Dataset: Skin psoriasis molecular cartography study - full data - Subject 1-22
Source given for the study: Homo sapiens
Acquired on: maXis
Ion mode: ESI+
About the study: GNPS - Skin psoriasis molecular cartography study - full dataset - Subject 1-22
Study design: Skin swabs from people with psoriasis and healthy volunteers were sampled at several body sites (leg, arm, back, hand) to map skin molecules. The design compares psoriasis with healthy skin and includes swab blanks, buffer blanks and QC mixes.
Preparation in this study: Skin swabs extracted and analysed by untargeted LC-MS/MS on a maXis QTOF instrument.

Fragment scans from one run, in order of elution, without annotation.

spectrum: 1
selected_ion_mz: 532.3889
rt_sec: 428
mz_array: [117.056,155.084,184.121,189.085,269.132,291.202,417.236,435.357,452.397,453.333,484.806,529.349,530.348,532.391]
intensity_array: [7.07,6.39,8.86,8.75,7.29,7.07,6.95,19.29,19.63,6.73,6.50,10.09,21.31,100.00]

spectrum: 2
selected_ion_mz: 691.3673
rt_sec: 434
mz_array: [171.115,184.075,227.127,329.259,416.227,453.342,485.433,499.279,571.421,572.421,573.442,688.450,689.416,691.368]
intensity_array: [6.54,10.29,5.76,6.27,6.02,7.50,6.63,5.76,19.79,13.34,10.55,6.19,6.45,100.00]

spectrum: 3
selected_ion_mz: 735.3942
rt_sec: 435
mz_array: [135.113,232.188,261.224,335.231,381.202,522.827,577.295,579.351,615.441,622.347,633.447,635.460,731.431,735.394]
intensity_array: [10.86,9.91,10.38,10.22,9.91,11.34,12.14,10.22,25.24,10.54,15.33,15.17,10.54,100.00]

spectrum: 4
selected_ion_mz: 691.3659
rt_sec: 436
mz_array: [79.054,165.165,175.145,177.164,199.128,303.148,377.210,417.257,571.418,572.422,590.435,591.437,594.434,691.369]
intensity_array: [5.56,5.89,5.65,5.24,6.63,5.32,7.61,5.24,9.90,10.23,7.69,5.32,5.32,100.00]

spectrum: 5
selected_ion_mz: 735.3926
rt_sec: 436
mz_array: [128.080,194.986,264.835,491.300,504.387,509.328,550.395,559.259,615.442,616.459,635.466,679.323,733.451,735.398]
intensity_array: [9.61,10.39,9.45,9.45,9.92,15.66,9.45,10.24,19.85,16.28,12.56,11.94,20.00,100.00]

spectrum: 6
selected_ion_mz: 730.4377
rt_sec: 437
mz_array: [166.094,210.140,227.125,237.072,261.111,281.191,310.240,319.268,385.263,613.423,633.454,634.457,727.470,728.500]
intensity_array: [22.49,23.49,34.23,21.47,23.16,23.49,21.81,21.47,21.14,24.16,100.00,50.34,21.81,24.16]

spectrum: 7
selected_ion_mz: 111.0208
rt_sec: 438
mz_array: [87.002,89.352,98.702,99.013,99.254,107.514,108.518]
intensity_array: [66.27,31.33,25.30,100.00,14.46,85.52,75.91]

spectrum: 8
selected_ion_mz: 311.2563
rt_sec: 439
mz_array: [127.110,173.094,177.166,213.182,221.216,237.225,266.922,293.282,294.198,294.290,295.228,295.248,303.145,311.254]
intensity_array: [13.13,8.47,15.15,12.02,10.25,8.47,9.80,10.25,9.36,11.36,11.58,12.25,13.13,100.00]

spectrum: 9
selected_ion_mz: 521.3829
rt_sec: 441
mz_array: [133.083,143.074,171.127,177.114,229.937,265.161,276.153,303.279,353.217,374.769,381.367,513.366,513.874,519.373]
intensity_array: [90.33,54.39,59.67,100.00,60.55,58.79,64.01,60.55,70.17,56.15,57.91,63.13,56.15,69.29]

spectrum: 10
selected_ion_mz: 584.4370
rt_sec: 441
mz_array: [89.061,177.119,182.109,215.993,296.162,327.202,337.108,337.232,339.298,500.319,554.314,581.438,582.407,584.444]
intensity_array: [46.78,53.22,56.45,45.17,51.61,45.17,48.39,44.36,48.39,54.83,58.89,56.45,60.50,100.00]

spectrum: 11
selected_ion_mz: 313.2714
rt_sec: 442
mz_array: [95.084,105.032,109.101,110.104,113.130,149.057,175.129,239.232,251.059,255.059,256.264,257.251,270.154,311.257]
intensity_array: [82.19,84.94,91.79,67.13,64.38,72.59,75.34,67.13,64.38,95.85,67.13,58.88,71.24,100.00]

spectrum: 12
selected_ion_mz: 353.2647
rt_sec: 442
mz_array: [121.100,131.092,151.099,169.193,181.056,296.285,313.290,318.242,321.278,323.162,331.242,338.353,351.225,353.269]
intensity_array: [24.07,21.11,19.26,20.74,24.44,20.74,18.15,21.85,17.77,20.00,20.37,20.74,24.07,100.00]

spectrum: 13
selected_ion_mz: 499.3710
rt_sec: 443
mz_array: [85.101,89.059,111.122,113.063,131.076,133.087,177.115,189.107,295.222,311.168,364.981,393.248,426.744,497.360]
intensity_array: [56.35,100.00,77.29,62.74,56.35,66.36,71.83,56.35,70.02,64.55,61.82,58.20,58.20,70.90]

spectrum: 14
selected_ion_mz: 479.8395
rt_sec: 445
mz_array: [89.059,116.951,124.098,177.114,188.108,208.110,243.156,327.195,374.261,383.311,384.304,468.248,471.324,471.825]
intensity_array: [72.71,69.09,52.73,100.00,57.28,51.81,60.01,52.73,66.36,89.99,53.61,54.54,53.61,60.89]

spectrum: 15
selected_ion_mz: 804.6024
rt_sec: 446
mz_array: [97.104,99.082,133.084,142.165,159.103,167.110,177.112,221.132,223.157,354.219,628.627,766.555,787.590,804.598]
intensity_array: [8.55,15.78,27.64,8.42,8.69,9.21,11.98,12.63,8.81,8.69,9.47,8.55,9.61,100.00]

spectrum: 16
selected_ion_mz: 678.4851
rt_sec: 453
mz_array: [89.061,107.088,143.110,153.093,211.098,225.154,233.146,297.214,311.217,311.298,453.342,471.328,663.468,678.481]
intensity_array: [33.52,35.62,64.95,34.57,34.05,34.05,33.00,33.52,31.95,32.47,46.61,48.20,35.62,100.00]

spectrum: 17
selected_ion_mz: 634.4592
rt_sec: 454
mz_array: [95.081,159.068,175.074,237.250,270.281,327.228,355.260,425.345,438.274,523.354,554.471,565.425,623.891,634.455]
intensity_array: [38.61,38.06,36.97,37.52,34.79,34.24,35.33,45.67,38.06,36.43,44.58,40.21,34.79,100.00]

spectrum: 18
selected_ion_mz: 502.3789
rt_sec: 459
mz_array: [89.061,95.082,149.129,177.121,245.138,283.268,311.259,321.303,383.209,419.041,429.816,469.306,472.749,502.379]
intensity_array: [41.10,41.77,47.94,45.88,45.88,36.99,43.83,39.04,48.64,37.68,51.36,39.04,40.41,100.00]

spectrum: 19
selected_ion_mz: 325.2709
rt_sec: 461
mz_array: [94.077,98.986,100.957,117.964,145.121,213.130,233.896,238.227,273.082,308.917,309.208,323.259,325.270]
intensity_array: [12.34,8.39,10.03,3.12,8.88,8.06,2.63,7.89,11.18,8.72,6.74,8.55,100.00]

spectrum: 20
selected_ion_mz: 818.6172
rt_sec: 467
mz_array: [89.058,117.089,177.108,189.074,211.242,212.243,230.132,233.167,284.896,368.389,547.330,738.463,800.376,818.611]
intensity_array: [29.52,29.05,33.81,39.04,31.91,29.05,30.47,29.05,29.05,30.47,29.52,39.04,37.62,100.00]

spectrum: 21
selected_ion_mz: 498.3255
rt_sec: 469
mz_array: [89.059,95.048,99.046,102.066,109.099,175.095,175.150,221.139,223.136,300.240,354.698,423.294,495.340,496.369]
intensity_array: [56.54,57.37,59.81,55.76,54.93,54.93,86.87,55.76,54.93,57.37,55.76,55.76,100.00,81.15]

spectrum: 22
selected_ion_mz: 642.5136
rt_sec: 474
mz_array: [89.058,97.099,130.160,133.081,136.113,201.168,269.184,322.176,401.213,415.342,606.395,621.265,640.433,642.505]
intensity_array: [76.81,45.04,43.04,43.04,45.04,66.89,51.66,49.66,43.70,47.02,66.21,45.04,100.00,53.66]

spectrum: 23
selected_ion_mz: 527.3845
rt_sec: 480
mz_array: [80.054,89.060,117.090,133.087,177.116,188.102,210.112,232.142,243.159,397.834,505.324,516.838,524.358,525.849]
intensity_array: [36.16,59.13,51.66,100.00,39.43,60.11,95.75,43.19,41.77,41.31,45.07,45.53,66.65,38.04]

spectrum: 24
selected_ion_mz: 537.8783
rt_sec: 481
mz_array: [80.056,109.105,117.091,177.110,232.128,254.152,265.174,333.195,397.224,526.893,529.367,535.355,535.390,536.363]
intensity_array: [43.12,40.62,44.38,64.99,43.12,38.75,45.00,96.24,50.00,73.73,51.27,63.77,100.00,43.12]

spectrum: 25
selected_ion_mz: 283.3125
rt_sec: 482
mz_array: [85.115,97.120,121.121,125.117,135.143,139.138,153.151,163.174,199.201,213.223,239.224,247.282,265.299,283.312]
intensity_array: [39.14,33.81,30.44,51.22,37.67,57.47,57.96,36.72,31.88,35.74,31.40,46.85,100.00,34.79]

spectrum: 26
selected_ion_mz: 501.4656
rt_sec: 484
mz_array: [97.117,125.118,171.131,189.146,227.167,239.280,243.169,245.181,246.184,313.328,314.331,483.451,484.451,484.462]
intensity_array: [15.70,49.95,25.81,34.45,90.62,17.18,18.65,100.00,13.06,89.55,31.30,52.49,13.81,27.81]

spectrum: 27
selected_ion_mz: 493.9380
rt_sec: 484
mz_array: [120.110,133.107,155.133,166.121,169.219,192.854,193.833,254.189,331.734,362.292,363.276,371.350,373.274,473.315]
intensity_array: [53.56,100.00,55.37,70.56,59.81,61.62,55.37,70.56,67.87,58.94,61.62,55.37,69.63,66.94]

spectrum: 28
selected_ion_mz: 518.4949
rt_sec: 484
mz_array: [171.132,189.145,227.166,228.171,243.164,245.181,246.190,313.328,314.332,481.435,482.438,483.450,484.454,516.430]
intensity_array: [34.72,42.63,94.63,41.14,24.15,80.76,17.59,100.00,31.15,25.49,15.80,76.90,23.69,15.94]

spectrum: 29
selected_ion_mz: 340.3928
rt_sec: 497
mz_array: [99.040,141.088,142.962,204.203,212.208,215.015,217.998,234.773,236.231,257.085,257.156,310.849,338.302,340.396]
intensity_array: [9.12,7.34,10.31,7.74,7.34,9.33,7.34,8.73,6.55,7.34,8.14,6.35,8.14,100.00]

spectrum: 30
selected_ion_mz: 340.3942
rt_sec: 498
mz_array: [105.028,113.132,129.133,139.051,139.992,187.146,213.145,226.905,282.171,293.139,293.799,301.137,319.097,340.393]
intensity_array: [5.08,15.71,10.85,9.93,10.85,13.16,14.09,12.01,4.85,6.23,7.16,8.78,10.16,100.00]

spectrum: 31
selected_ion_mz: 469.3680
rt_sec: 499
mz_array: [95.086,123.119,133.105,147.116,153.128,201.161,203.184,215.178,221.191,247.169,262.195,391.348,409.343,451.352]
intensity_array: [44.51,54.09,56.15,78.04,100.00,70.53,47.24,53.39,65.04,60.94,48.60,58.88,74.65,91.08]

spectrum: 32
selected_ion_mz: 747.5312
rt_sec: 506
mz_array: [97.099,157.081,211.095,216.932,219.145,227.130,233.073,274.184,289.241,345.222,453.245,493.250,741.991,742.491]
intensity_array: [46.90,46.22,46.22,55.86,48.27,100.00,73.10,52.39,46.90,46.90,87.60,55.18,71.04,48.97]

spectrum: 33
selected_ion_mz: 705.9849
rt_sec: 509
mz_array: [177.111,184.079,188.067,199.090,220.070,224.099,227.135,229.153,283.174,361.201,621.400,703.465,704.001,705.991]
intensity_array: [77.37,78.05,47.44,49.63,59.09,47.44,58.38,45.25,68.59,46.70,49.63,90.51,100.00,95.62]

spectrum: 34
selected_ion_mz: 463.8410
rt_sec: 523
mz_array: [89.061,95.086,99.044,149.097,166.098,210.123,254.140,329.185,422.238,433.294,449.262,453.774,455.328,456.327]
intensity_array: [27.27,31.10,31.10,28.22,43.07,43.07,30.15,38.28,28.22,38.28,32.54,32.06,100.00,50.73]

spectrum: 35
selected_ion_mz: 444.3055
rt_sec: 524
mz_array: [95.084,121.102,127.150,139.076,141.096,144.082,179.005,184.882,188.108,244.136,383.322,403.233,425.352,444.305]
intensity_array: [17.61,17.02,18.51,18.51,17.31,22.39,20.59,17.31,20.59,16.71,18.51,17.61,18.21,100.00]

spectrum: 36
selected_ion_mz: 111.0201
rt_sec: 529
mz_array: [99.511,100.512,108.518,108.827,109.517]
intensity_array: [43.51,18.93,100.00,4.65,20.59]

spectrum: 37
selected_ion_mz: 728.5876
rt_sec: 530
mz_array: [109.072,109.101,133.087,171.139,177.113,197.137,224.828,245.134,341.322,389.229,400.276,651.479,726.580,728.581]
intensity_array: [46.14,51.56,100.00,46.14,48.46,47.68,70.02,51.56,46.14,47.68,49.22,46.92,46.92,66.94]

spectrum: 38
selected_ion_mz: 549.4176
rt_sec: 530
mz_array: [113.060,170.922,173.155,233.198,241.194,244.164,301.223,356.782,425.229,456.293,542.911,543.393,546.849,547.373]
intensity_array: [50.39,51.95,99.22,61.26,51.95,51.95,100.00,51.17,54.25,51.17,90.72,75.21,75.99,66.70]

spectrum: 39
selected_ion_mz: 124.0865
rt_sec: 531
mz_array: [123.091,123.967,124.037,124.087]
intensity_array: [24.82,11.95,11.21,100.00]

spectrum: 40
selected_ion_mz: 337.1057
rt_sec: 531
mz_array: [125.079,141.090,151.146,184.175,190.026,213.043,217.022,273.191,275.067,319.275,322.701,331.076,337.103]
intensity_array: [24.79,21.95,25.61,15.04,15.04,20.73,14.23,20.73,15.86,22.77,8.54,22.36,100.00]

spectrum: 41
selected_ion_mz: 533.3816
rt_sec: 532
mz_array: [95.088,137.098,143.110,158.087,167.048,249.108,322.934,324.307,390.957,392.893,468.041,489.801,531.432,533.380]
intensity_array: [6.60,5.13,4.74,4.43,5.59,5.75,5.67,5.67,5.67,4.74,5.83,4.90,4.35,100.00]

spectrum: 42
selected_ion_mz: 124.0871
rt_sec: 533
mz_array: [98.946,124.087]
intensity_array: [5.65,100.00]

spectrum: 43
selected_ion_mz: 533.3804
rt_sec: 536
mz_array: [117.074,125.096,135.080,167.105,174.068,193.017,275.169,412.354,445.776,497.468,509.539,531.359,531.399,533.383]
intensity_array: [2.48,2.27,2.35,2.61,2.40,2.61,2.27,2.52,3.42,2.44,3.16,3.81,2.91,100.00]

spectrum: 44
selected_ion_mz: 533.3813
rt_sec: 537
mz_array: [113.132,172.921,226.956,263.035,284.323,286.260,298.854,312.305,338.072,375.277,521.885,524.277,531.866,533.380]
intensity_array: [18.27,21.15,21.79,16.66,18.27,16.35,17.31,18.59,17.94,20.84,20.84,20.51,22.12,100.00]

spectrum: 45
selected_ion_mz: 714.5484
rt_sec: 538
mz_array: [129.095,151.109,262.254,280.264,334.183,377.235,385.212,425.324,469.345,534.485,696.539,697.545,712.532,714.540]
intensity_array: [52.54,46.70,100.00,73.73,51.07,56.20,49.63,54.00,46.70,73.00,54.00,55.47,50.34,57.67]

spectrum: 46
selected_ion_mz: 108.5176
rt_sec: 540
mz_array: [104.219]
intensity_array: [100.00]

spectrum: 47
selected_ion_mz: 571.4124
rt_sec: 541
mz_array: [81.028,115.112,117.090,126.170,173.153,185.132,207.103,214.154,231.198,233.175,317.174,429.286,552.497,569.426]
intensity_array: [21.18,96.44,44.65,19.13,84.42,28.05,19.64,100.00,29.59,28.83,40.31,25.00,47.19,27.29]

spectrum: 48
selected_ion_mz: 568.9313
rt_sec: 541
mz_array: [76.057,101.093,108.083,115.112,173.154,175.131,214.156,231.197,280.265,368.270,487.335,539.498,553.491,567.381]
intensity_array: [20.84,21.62,24.48,72.90,100.00,45.58,77.34,22.13,35.67,27.08,22.91,24.74,26.05,41.92]

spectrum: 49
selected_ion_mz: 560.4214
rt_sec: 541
mz_array: [115.109,117.091,171.078,173.159,185.886,213.159,233.174,243.221,265.155,310.316,443.320,557.422,558.383,558.417]
intensity_array: [60.01,62.35,79.98,91.75,70.61,62.35,63.53,81.15,63.53,69.43,77.64,69.43,83.54,100.00]

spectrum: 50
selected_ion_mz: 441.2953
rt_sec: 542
mz_array: [95.084,125.132,140.079,190.172,263.048,329.162,338.211,365.323,398.453,400.209,401.212,403.361,439.332,441.300]
intensity_array: [12.34,11.90,16.02,15.37,15.37,11.47,11.25,11.25,13.85,12.12,12.99,12.34,11.25,100.00]

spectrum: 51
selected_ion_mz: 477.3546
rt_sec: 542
mz_array: [184.893,184.982,217.139,219.210,328.866,333.177,337.159,365.019,422.373,428.487,435.382,475.342,475.408,477.359]
intensity_array: [11.60,10.50,11.16,12.26,10.28,11.82,10.50,13.13,11.16,10.94,11.60,10.94,10.28,100.00]

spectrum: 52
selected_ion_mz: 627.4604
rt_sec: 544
mz_array: [127.041,197.077,221.151,247.156,267.033,298.260,347.227,393.773,396.377,570.319,591.418,625.478,625.499,627.458]
intensity_array: [19.93,47.85,17.79,18.71,19.02,17.79,20.25,22.39,22.39,21.17,19.93,21.47,28.83,100.00]

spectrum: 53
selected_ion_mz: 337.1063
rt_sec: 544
mz_array: [90.974,97.098,135.110,148.971,151.092,151.109,158.968,200.955,298.311,310.338,335.194,337.101]
intensity_array: [21.67,23.89,20.56,18.33,31.10,17.22,23.89,26.66,23.89,3.33,31.67,100.00]

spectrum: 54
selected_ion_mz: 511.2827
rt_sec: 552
mz_array: [101.057,105.071,129.052,142.938,147.114,159.932,175.116,193.122,211.133,238.931,322.877,413.166,417.826,469.326]
intensity_array: [8.57,12.35,11.20,100.00,9.06,10.38,14.50,10.54,17.80,10.54,10.54,8.73,9.06,13.18]

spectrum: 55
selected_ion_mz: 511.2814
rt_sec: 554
mz_array: [113.132,129.056,137.098,142.938,144.935,147.111,160.946,209.112,211.133,267.013,441.292,469.385,509.597,511.276]
intensity_array: [10.53,12.15,10.53,100.00,12.76,10.53,12.95,10.93,14.78,15.19,13.16,10.93,11.94,17.21]

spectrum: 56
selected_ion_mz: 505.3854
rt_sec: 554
mz_array: [186.885,252.156,252.883,273.806,276.156,281.287,302.795,369.347,371.900,462.300,502.340,502.937,503.344,505.389]
intensity_array: [27.05,21.74,31.88,25.61,23.67,21.25,27.05,28.98,25.61,24.63,24.16,29.47,28.49,100.00]

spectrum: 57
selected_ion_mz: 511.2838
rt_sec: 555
mz_array: [118.096,133.086,142.940,144.933,197.118,209.115,253.145,308.882,465.782,466.765,496.449,506.286,508.556,509.247]
intensity_array: [35.96,30.05,100.00,25.61,24.13,30.05,33.98,25.61,38.43,25.12,28.56,45.31,39.40,31.52]

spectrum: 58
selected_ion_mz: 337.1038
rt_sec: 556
mz_array: [89.059,121.155,139.990,151.011,152.113,193.880,235.139,283.211,295.055,296.333,304.312,333.388,335.216,337.104]
intensity_array: [41.06,3.97,33.11,5.96,26.49,27.15,19.20,13.90,34.45,23.84,29.15,17.22,28.47,100.00]

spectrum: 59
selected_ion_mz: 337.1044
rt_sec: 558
mz_array: [118.957,133.971,208.920,215.103,296.333,337.104]
intensity_array: [19.31,24.26,32.67,21.78,18.81,100.00]

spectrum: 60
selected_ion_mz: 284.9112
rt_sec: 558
mz_array: [116.971,121.104,155.967,170.079,174.864,210.890,222.863,235.900,251.916,261.895,279.902,279.949,280.904,283.154]
intensity_array: [61.39,61.39,47.52,48.48,44.54,58.40,33.65,58.40,48.48,100.00,43.55,49.49,48.48,42.56]

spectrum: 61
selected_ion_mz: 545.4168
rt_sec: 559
mz_array: [147.107,183.141,203.099,218.922,240.976,261.149,273.852,289.140,388.826,417.331,445.269,483.876,543.434,545.414]
intensity_array: [32.69,32.20,28.37,31.25,30.76,31.74,27.88,27.88,29.32,28.86,29.32,28.37,37.99,100.00]

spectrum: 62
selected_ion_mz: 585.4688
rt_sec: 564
mz_array: [97.098,135.080,265.200,317.173,371.202,397.344,398.349,411.361,412.364,507.280,540.917,582.387,583.461,585.470]
intensity_array: [5.63,6.87,6.87,6.95,6.43,8.80,7.57,20.69,14.78,5.98,5.81,5.90,7.66,100.00]

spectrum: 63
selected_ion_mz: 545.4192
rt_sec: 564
mz_array: [90.978,167.097,193.125,216.924,235.142,238.915,261.153,267.221,363.168,439.386,519.804,543.393,543.505,545.418]
intensity_array: [65.38,41.53,41.53,43.85,55.37,39.99,39.99,41.53,45.39,44.60,43.85,100.00,47.68,46.92]

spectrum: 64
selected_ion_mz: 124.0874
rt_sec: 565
mz_array: [114.996,124.087]
intensity_array: [6.24,100.00]

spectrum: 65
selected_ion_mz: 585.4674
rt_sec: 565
mz_array: [99.041,113.058,116.088,141.091,167.102,256.276,397.353,411.361,411.423,412.365,413.369,505.946,582.444,585.469]
intensity_array: [4.79,4.56,4.87,4.56,4.56,4.64,5.88,100.00,5.49,44.17,7.27,5.49,5.95,87.45]

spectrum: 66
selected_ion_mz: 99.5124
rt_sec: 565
mz_array: [89.001,97.009,97.947]
intensity_array: [100.00,83.09,96.91]

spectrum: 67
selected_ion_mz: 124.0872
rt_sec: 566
mz_array: [123.092,123.852,123.964,124.034,124.086,124.116]
intensity_array: [8.89,10.89,19.60,12.34,100.00,6.53]

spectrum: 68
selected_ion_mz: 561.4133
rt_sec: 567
mz_array: [90.975,117.093,147.104,158.973,226.948,245.144,252.794,279.161,353.792,444.245,467.370,523.422,559.408,561.414]
intensity_array: [7.82,8.89,7.82,9.16,8.22,6.47,6.20,13.21,7.14,6.34,7.55,8.36,11.59,100.00]

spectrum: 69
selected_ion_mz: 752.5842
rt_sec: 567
mz_array: [227.200,228.208,283.262,284.269,370.738,373.196,437.225,549.970,709.447,740.712,749.511,750.515,750.641,752.584]
intensity_array: [100.00,33.13,21.01,19.53,19.53,19.23,24.85,22.49,21.01,19.23,23.96,20.41,19.53,52.05]

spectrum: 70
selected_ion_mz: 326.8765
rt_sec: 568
mz_array: [90.976,158.964,190.018,199.149,216.893,220.873,232.879,234.901,251.912,279.903,287.136,308.324,325.134,325.238]
intensity_array: [28.20,100.00,29.79,31.91,27.66,30.32,27.66,34.03,34.03,31.37,28.20,30.32,30.32,28.20]

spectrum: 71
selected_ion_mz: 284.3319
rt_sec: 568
mz_array: [82.947,116.973,132.166,216.928,228.155,228.895,231.906,233.896,234.898,258.864,261.902,262.906,279.903,284.330]
intensity_array: [13.06,12.31,20.85,19.59,11.56,14.58,13.06,11.56,13.56,15.83,11.30,12.06,24.38,100.00]

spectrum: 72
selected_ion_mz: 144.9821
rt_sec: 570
mz_array: [104.048,121.967,123.965,131.965,144.982]
intensity_array: [19.42,63.33,20.14,21.95,100.00]

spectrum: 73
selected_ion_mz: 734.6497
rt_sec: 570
mz_array: [193.799,224.147,255.232,283.266,284.809,292.173,311.301,481.268,493.353,641.451,731.515,731.553,732.529,734.641]
intensity_array: [15.08,10.74,20.28,100.00,12.65,10.74,11.96,11.61,12.48,12.13,14.04,14.73,15.08,36.06]

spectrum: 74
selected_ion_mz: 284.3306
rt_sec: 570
mz_array: [80.948,155.109,208.891,219.887,231.903,233.898,235.895,239.029,241.893,243.168,243.876,261.889,279.911,284.332]
intensity_array: [14.12,21.03,12.96,23.63,12.96,12.39,8.64,10.95,10.95,10.66,12.10,29.98,23.63,100.00]

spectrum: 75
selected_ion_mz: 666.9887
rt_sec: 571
mz_array: [115.113,173.157,214.156,231.195,233.173,243.178,273.188,301.218,380.246,658.471,658.966,664.478,665.006,666.986]
intensity_array: [32.52,29.32,27.10,17.27,17.27,27.10,25.29,37.35,19.08,21.89,17.87,16.87,24.50,100.00]

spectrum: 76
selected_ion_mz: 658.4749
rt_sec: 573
mz_array: [101.096,115.109,173.152,185.129,214.157,231.196,270.719,301.214,301.737,320.239,395.371,401.228,429.289,487.328]
intensity_array: [26.12,31.20,100.00,20.00,32.01,35.47,20.53,34.40,20.80,19.74,20.00,58.40,19.74,21.34]

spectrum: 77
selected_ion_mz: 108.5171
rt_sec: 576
mz_array: [108.734]
intensity_array: [100.00]

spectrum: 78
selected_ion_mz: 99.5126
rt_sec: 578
mz_array: [98.983,99.066]
intensity_array: [80.76,100.00]

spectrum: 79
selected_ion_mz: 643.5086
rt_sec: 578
mz_array: [98.983,175.131,222.964,233.075,321.218,327.091,331.235,348.904,353.251,411.359,413.392,426.099,641.526,643.511]
intensity_array: [10.95,12.77,12.04,33.03,11.31,11.13,11.68,12.95,13.32,23.35,14.05,13.32,12.59,100.00]

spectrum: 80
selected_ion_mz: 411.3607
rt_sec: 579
mz_array: [147.121,158.104,169.121,197.132,208.906,229.160,243.894,243.944,354.758,367.218,381.398,395.293,396.420,411.363]
intensity_array: [9.01,8.70,9.16,9.16,8.70,9.16,9.16,9.31,10.41,9.47,12.42,9.16,9.78,100.00]

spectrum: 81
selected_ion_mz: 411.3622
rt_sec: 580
mz_array: [78.109,109.099,163.151,173.151,176.136,190.899,216.929,273.020,284.809,302.148,359.812,369.083,391.803,394.400]
intensity_array: [50.76,100.00,69.81,49.20,76.18,74.58,66.64,95.19,71.41,69.81,61.91,77.74,53.97,57.14]

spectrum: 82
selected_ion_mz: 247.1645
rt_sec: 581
mz_array: [80.948,116.951,122.010,123.919,124.086,165.117,182.976,199.983,233.025]
intensity_array: [56.02,56.02,28.44,40.50,100.00,41.36,28.44,26.72,33.60]

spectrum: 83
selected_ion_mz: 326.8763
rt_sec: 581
mz_array: [90.979,91.981,116.973,126.077,158.965,200.862,220.873,233.900,235.889,261.895,279.904,282.823,286.317,287.172]
intensity_array: [100.00,48.17,51.07,39.40,36.50,37.23,41.60,39.40,40.14,88.33,48.90,48.17,38.70,32.13]

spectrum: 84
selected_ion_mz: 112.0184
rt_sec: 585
mz_array: [98.009,107.014]
intensity_array: [98.01,100.00]

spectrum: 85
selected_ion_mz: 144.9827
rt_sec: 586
mz_array: [103.956,104.046,121.966,122.135,129.032,131.963,144.981]
intensity_array: [16.30,8.35,89.84,9.14,10.93,10.53,100.00]

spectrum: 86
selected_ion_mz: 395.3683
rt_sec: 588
mz_array: [81.069,90.980,97.098,99.019,99.116,123.119,133.100,157.103,159.116,175.119,199.150,256.213,303.231,395.368]
intensity_array: [21.73,23.45,20.35,23.11,22.75,24.13,28.27,24.83,30.35,24.83,30.00,21.03,22.41,100.00]

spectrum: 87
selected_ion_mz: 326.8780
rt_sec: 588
mz_array: [90.977,104.004,158.967,192.876,232.870,247.031,261.902,262.900,279.900,293.160,304.080,306.070,325.271,325.313]
intensity_array: [100.00,32.32,35.99,36.60,37.79,40.84,42.07,41.46,51.81,47.56,43.29,32.93,37.79,41.46]

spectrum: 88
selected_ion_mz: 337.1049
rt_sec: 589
mz_array: [151.100,156.917,158.963,190.902,194.941,264.886,267.169,283.151,285.158,321.902,335.180,335.260,337.104]
intensity_array: [18.55,17.20,24.89,19.01,23.07,33.03,28.05,16.28,18.55,22.17,21.72,15.83,100.00]

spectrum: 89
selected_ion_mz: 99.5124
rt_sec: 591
mz_array: [80.940,99.514]
intensity_array: [76.32,100.00]

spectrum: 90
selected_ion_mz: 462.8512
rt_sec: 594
mz_array: [90.976,95.084,120.989,163.992,166.168,177.982,200.957,214.957,218.933,226.951,226.992,282.826,317.186,460.459]
intensity_array: [40.43,33.81,47.07,36.04,32.35,39.70,38.96,32.35,54.39,100.00,39.70,53.66,32.35,36.04]

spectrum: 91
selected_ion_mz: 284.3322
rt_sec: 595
mz_array: [80.944,117.074,159.025,202.140,216.946,218.924,233.897,259.905,261.896,263.888,265.246,269.018,279.909,284.331]
intensity_array: [13.73,7.32,3.43,8.24,3.20,10.75,9.38,10.07,13.27,7.78,10.30,8.70,13.05,100.00]
